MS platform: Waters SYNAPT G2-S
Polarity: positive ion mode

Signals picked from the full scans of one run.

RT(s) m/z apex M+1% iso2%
491 707.9611 6.8e3 - -
491 729.9714 5.2e3 - -
491 560.3598 5.2e3 - -
491 100.9567 4.5e3 - -
491 697.4201 4.5e3 - -
491 699.4425 4.3e3 - -
491 632.7129 3.6e3 101 -
495 644.3991 6.9e4 71 -
495 505.3131 5.7e4 - -
495 483.3011 5.1e4 - -
495 666.4120 5.0e4 66 -
495 529.9856 2.6e4 75 -
495 544.6608 2.0e4 99 -
495 641.9209 1.9e4 - -
495 783.4815 1.7e4 72 -
495 559.3364 1.7e4 83 -
495 652.3875 1.6e4 33 -
495 451.9377 1.6e4 64 -
495 535.3136 1.2e4 - -
495 663.9336 1.2e4 73 -
495 574.0115 1.2e4 89 -
495 633.4077 1.0e4 - -
495 805.4984 9.8e3 69 -
495 655.4212 7.9e3 - -
495 139.9877 6.7e3 - -
495 637.7187 6.3e3 - -
495 652.0545 4.4e3 - -
495 828.0127 3.7e3 - -
500 578.3603 9.5e4 58 -
500 600.3729 8.1e4 57 -
500 622.3858 7.1e4 65 -
500 717.4463 5.0e4 78 -
500 739.4590 3.7e4 72 -
500 461.2874 3.5e4 - -
500 485.9601 3.4e4 72 -
500 500.6357 3.2e4 82 -
500 515.3109 2.5e4 75 -
500 608.3647 2.4e4 25 -
500 578.6835 2.2e4 85 -
500 761.4720 1.9e4 75 -
500 518.3242 1.8e4 - -
500 597.8954 1.7e4 - -
500 593.6936 1.5e4 57 -
500 611.3930 1.1e4 - -
500 736.9804 9.5e3 - -
500 622.7094 7.6e3 87 -
500 725.9396 7.4e3 - -
500 747.4484 6.5e3 - -
500 638.0497 3.2e3 - -
503 673.4203 9.2e4 70 -
503 534.3342 9.0e4 54 -
503 556.3473 8.5e4 60 -
503 695.4328 6.8e4 69 -
503 549.6677 3.0e4 51 -
503 471.2856 2.9e4 - -
503 564.0083 2.6e4 136 -
503 456.6095 2.5e4 - -
503 670.9416 2.4e4 77 -
503 681.4085 2.0e4 54 -
503 692.9549 1.6e4 - -
503 812.5075 1.6e4 90 -
503 662.4287 1.5e4 - -
503 684.4399 1.3e4 - -
503 834.5199 1.1e4 79 -
503 642.0548 9.2e3 99 -
503 703.9235 8.2e3 - -
503 656.7307 6.2e3 96 -
503 727.4414 4.5e3 - -
503 252.1625 3.2e3 - -
508 629.3939 1.2e5 63 -
508 651.4065 8.5e4 64 -
508 746.4667 5.2e4 80 -
508 494.3215 4.0e4 - -
508 519.9825 3.8e4 112 -
508 768.4799 3.6e4 80 -
508 505.6413 3.5e4 - -
508 534.6575 3.2e4 79 -
508 626.9155 2.8e4 - -
508 598.0306 2.5e4 100 -
508 790.4926 1.8e4 95 -
508 612.7041 1.7e4 87 -
508 659.3956 1.5e4 - -
508 627.3825 1.3e4 96 -
508 703.4323 1.1e4 - -
508 755.4625 8.9e3 - -
508 638.3824 8.8e3 - -
508 661.3994 7.4e3 125 -
508 676.4139 6.2e3 - -
508 611.0544 5.4e3 - -
508 779.4990 4.7e3 - -
508 189.1482 4.1e3 - -
508 771.4663 3.7e3 - -
508 621.3825 3.3e3 - -
508 230.1491 3.2e3 - -
512 568.3370 4.2e5 34 6
512 585.3681 1.2e5 62 -
512 607.3807 1.1e5 - -
512 702.4408 9.0e4 72 -
512 724.4536 6.4e4 79 -
512 554.0052 3.6e4 88 -
